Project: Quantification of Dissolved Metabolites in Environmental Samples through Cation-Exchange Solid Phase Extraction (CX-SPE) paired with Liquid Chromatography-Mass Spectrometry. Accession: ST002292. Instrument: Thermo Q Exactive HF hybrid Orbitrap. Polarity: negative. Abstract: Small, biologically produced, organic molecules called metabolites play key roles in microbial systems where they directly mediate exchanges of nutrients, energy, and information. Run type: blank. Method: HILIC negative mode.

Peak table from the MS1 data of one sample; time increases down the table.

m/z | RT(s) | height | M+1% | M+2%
148.062 | 669 | 4.1e4 | - | -
155.035 | 669 | 3.8e4 | - | -
182.047 | 669 | 3.8e4 | - | -
114.935 | 670 | 1.2e5 | - | -
115.029 | 670 | 6.4e4 | - | -
107.037 | 670 | 5.2e4 | - | -
229.084 | 670 | 4.5e4 | - | -
217.072 | 670 | 4.2e4 | - | -
94.963 | 672 | 5.0e4 | - | -
143.070 | 672 | 4.2e4 | - | -
329.125 | 673 | 4.8e4 | - | -
206.163 | 676 | 5.0e4 | - | -
256.915 | 676 | 4.4e4 | - | -
61.116 | 677 | 1.3e5 | - | -
267.073 | 677 | 8.6e4 | - | -
406.903 | 677 | 4.8e4 | - | -
194.940 | 678 | 1.5e5 | - | -
94.931 | 678 | 4.9e4 | - | -
110.071 | 678 | 4.3e4 | - | -
112.014 | 678 | 4.1e4 | - | -
94.040 | 678 | 3.9e4 | - | -
216.921 | 678 | 3.7e4 | - | -
125.899 | 680 | 6.2e4 | - | -
157.011 | 681 | 6.2e4 | - | -
167.053 | 681 | 4.4e4 | - | -
141.000 | 682 | 1.3e5 | - | -
212.017 | 682 | 6.8e4 | - | -
241.085 | 682 | 6.4e4 | - | -
117.020 | 682 | 5.1e4 | - | -
242.105 | 682 | 5.0e4 | - | -
97.003 | 682 | 4.2e4 | - | -
217.072 | 682 | 4.2e4 | - | -
187.073 | 682 | 4.1e4 | - | -
252.100 | 682 | 4.0e4 | - | -
232.084 | 682 | 3.8e4 | - | -
215.068 | 682 | 3.7e4 | - | -
141.030 | 682 | 3.6e4 | - | -
158.055 | 682 | 3.5e4 | - | -
146.045 | 682 | 3.5e4 | - | -
139.031 | 684 | 5.7e4 | - | -
212.236 | 684 | 4.7e4 | - | -
125.071 | 684 | 4.4e4 | - | -
226.073 | 684 | 4.1e4 | - | -
147.056 | 684 | 4.0e4 | - | -
229.084 | 684 | 3.5e4 | - | -
268.925 | 685 | 3.8e4 | - | -
156.056 | 686 | 1.0e5 | - | -
211.074 | 686 | 6.7e4 | - | -
158.035 | 686 | 5.7e4 | - | -
172.051 | 686 | 5.6e4 | - | -
159.030 | 686 | 5.2e4 | - | -
182.047 | 686 | 4.9e4 | - | -
215.093 | 686 | 4.4e4 | - | -
240.089 | 686 | 4.4e4 | - | -
121.059 | 686 | 4.1e4 | - | -
132.019 | 686 | 4.0e4 | - | -
132.039 | 686 | 3.5e4 | - | -
168.077 | 687 | 4.6e4 | - | -
172.070 | 687 | 4.4e4 | - | -
93.045 | 687 | 4.3e4 | - | -
176.057 | 687 | 3.9e4 | - | -
185.046 | 687 | 3.8e4 | - | -
212.016 | 689 | 5.0e4 | - | -
131.043 | 689 | 4.6e4 | - | -
197.083 | 689 | 3.8e4 | - | -
61.027 | 689 | 6.6e4 | - | -
115.014 | 689 | 3.8e4 | - | -
198.954 | 690 | 4.0e4 | - | -
123.901 | 691 | 1.2e5 | - | -
61.002 | 692 | 1.7e5 | - | -
212.018 | 693 | 7.1e4 | - | -
145.983 | 693 | 4.1e4 | - | -
122.035 | 694 | 2.4e5 | - | -
132.029 | 694 | 5.2e4 | - | -
149.054 | 694 | 3.8e4 | - | -
99.044 | 695 | 3.4e4 | - | -
176.046 | 696 | 4.5e4 | - | -
187.073 | 696 | 3.5e4 | - | -
164.035 | 696 | 3.5e4 | - | -
214.081 | 697 | 2.0e5 | - | -
61.116 | 698 | 1.7e5 | - | -
212.878 | 698 | 6.1e4 | - | -
244.084 | 698 | 3.5e4 | - | -
114.935 | 699 | 1.0e5 | - | -
61.017 | 700 | 1.6e5 | - | -
126.030 | 701 | 3.8e4 | - | -
158.016 | 703 | 3.9e4 | - | -
61.027 | 706 | 5.9e4 | - | -
84.044 | 707 | 4.2e4 | - | -
78.958 | 707 | 3.7e4 | - | -
199.073 | 708 | 6.1e4 | - | -
147.056 | 708 | 5.6e4 | - | -
226.073 | 708 | 4.2e4 | - | -
218.105 | 708 | 3.9e4 | - | -
227.093 | 708 | 3.6e4 | - | -
269.116 | 708 | 3.5e4 | - | -
110.984 | 708 | 3.4e4 | - | -
428.851 | 708 | 3.3e4 | - | -
114.935 | 709 | 1.2e5 | - | -
353.150 | 710 | 5.7e4 | - | -
94.931 | 710 | 4.6e4 | - | -
61.017 | 711 | 2.0e5 | - | -
227.022 | 712 | 5.2e4 | - | -
560.876 | 712 | 3.8e4 | - | -
84.990 | 712 | 3.6e4 | - | -
417.976 | 712 | 3.6e4 | - | -
61.116 | 713 | 1.3e5 | - | -
297.154 | 713 | 3.6e4 | - | -
94.997 | 714 | 5.5e4 | - | -
350.870 | 714 | 4.4e4 | - | -
181.014 | 714 | 3.6e4 | - | -
187.098 | 715 | 4.3e4 | - | -
381.203 | 715 | 3.6e4 | - | -
93.008 | 716 | 1.7e5 | - | -
210.078 | 716 | 1.3e5 | - | -
234.933 | 716 | 7.4e4 | - | -
158.072 | 716 | 6.8e4 | - | -
300.905 | 716 | 6.4e4 | - | -
107.037 | 716 | 5.8e4 | - | -
121.059 | 716 | 4.6e4 | - | -
140.965 | 716 | 3.5e4 | - | -
131.043 | 716 | 3.3e4 | - | -
341.109 | 717 | 1.1e5 | - | -
189.040 | 717 | 5.6e4 | - | -
74.961 | 717 | 4.9e4 | - | -
68.024 | 717 | 4.5e4 | - | -
94.040 | 717 | 4.2e4 | - | -
114.935 | 718 | 1.1e5 | - | -
227.057 | 718 | 9.1e4 | - | -
211.912 | 718 | 7.6e4 | - | -
93.018 | 718 | 5.3e4 | - | -
112.014 | 718 | 5.0e4 | - | -
233.155 | 718 | 4.0e4 | - | -
159.011 | 718 | 3.4e4 | - | -
180.958 | 719 | 4.1e4 | - | -
155.946 | 721 | 2.2e5 | 15 | -
157.011 | 721 | 7.1e4 | - | -
199.062 | 721 | 6.1e4 | - | -
223.073 | 721 | 4.9e4 | - | -
176.057 | 721 | 4.6e4 | - | -
227.105 | 721 | 4.5e4 | - | -
185.046 | 721 | 4.5e4 | - | -
125.071 | 721 | 3.9e4 | - | -
123.030 | 721 | 3.4e4 | - | -
146.035 | 722 | 1.2e5 | - | -
92.032 | 722 | 5.9e4 | - | -
122.071 | 722 | 4.7e4 | - | -
135.019 | 722 | 4.6e4 | - | -
93.019 | 722 | 4.4e4 | - | -
229.084 | 722 | 3.8e4 | - | -
172.051 | 722 | 3.4e4 | - | -
61.027 | 723 | 7.8e4 | - | -
242.105 | 723 | 4.7e4 | - | -
155.045 | 723 | 3.7e4 | - | -
211.063 | 723 | 3.5e4 | - | -
141.000 | 724 | 1.5e5 | - | -
212.235 | 724 | 5.0e4 | - | -
440.861 | 724 | 3.3e4 | - | -
61.017 | 725 | 1.9e5 | - | -
138.940 | 725 | 3.7e4 | - | -
272.884 | 726 | 5.6e4 | - | -
180.926 | 726 | 4.0e4 | - | -
101.980 | 726 | 3.6e4 | - | -
311.902 | 726 | 3.4e4 | - | -
159.030 | 727 | 7.5e4 | - | -
117.928 | 727 | 4.7e4 | - | -
94.924 | 727 | 4.4e4 | - | -
61.008 | 727 | 4.1e4 | - | -
297.154 | 727 | 4.0e4 | - | -
98.966 | 727 | 3.5e4 | - | -
114.019 | 728 | 1.5e5 | - | -
196.063 | 728 | 9.1e4 | - | -
115.029 | 728 | 6.0e4 | - | -
147.056 | 728 | 5.1e4 | - | -
240.089 | 728 | 4.7e4 | - | -
139.937 | 728 | 4.0e4 | - | -
131.043 | 728 | 3.9e4 | - | -
132.039 | 728 | 3.9e4 | - | -
122.024 | 728 | 3.6e4 | - | -
136.014 | 728 | 3.5e4 | - | -
232.084 | 728 | 3.4e4 | - | -
89.013 | 729 | 1.1e5 | - | -
212.132 | 729 | 7.3e4 | - | -
139.006 | 730 | 1.4e5 | - | -
212.019 | 730 | 7.2e4 | - | -
227.023 | 730 | 5.5e4 | - | -
84.044 | 730 | 4.4e4 | - | -
428.851 | 730 | 4.2e4 | - | -
110.984 | 730 | 3.6e4 | - | -
256.915 | 731 | 5.0e4 | - | -
94.997 | 731 | 4.7e4 | - | -
268.902 | 732 | 4.1e4 | - | -
78.958 | 734 | 4.8e4 | - | -
118.951 | 734 | 4.4e4 | - | -
82.960 | 734 | 3.7e4 | - | -
114.935 | 735 | 9.3e4 | - | -
216.922 | 735 | 4.5e4 | - | -
61.027 | 736 | 7.3e4 | - | -
322.887 | 736 | 7.1e4 | - | -
258.922 | 736 | 3.9e4 | - | -
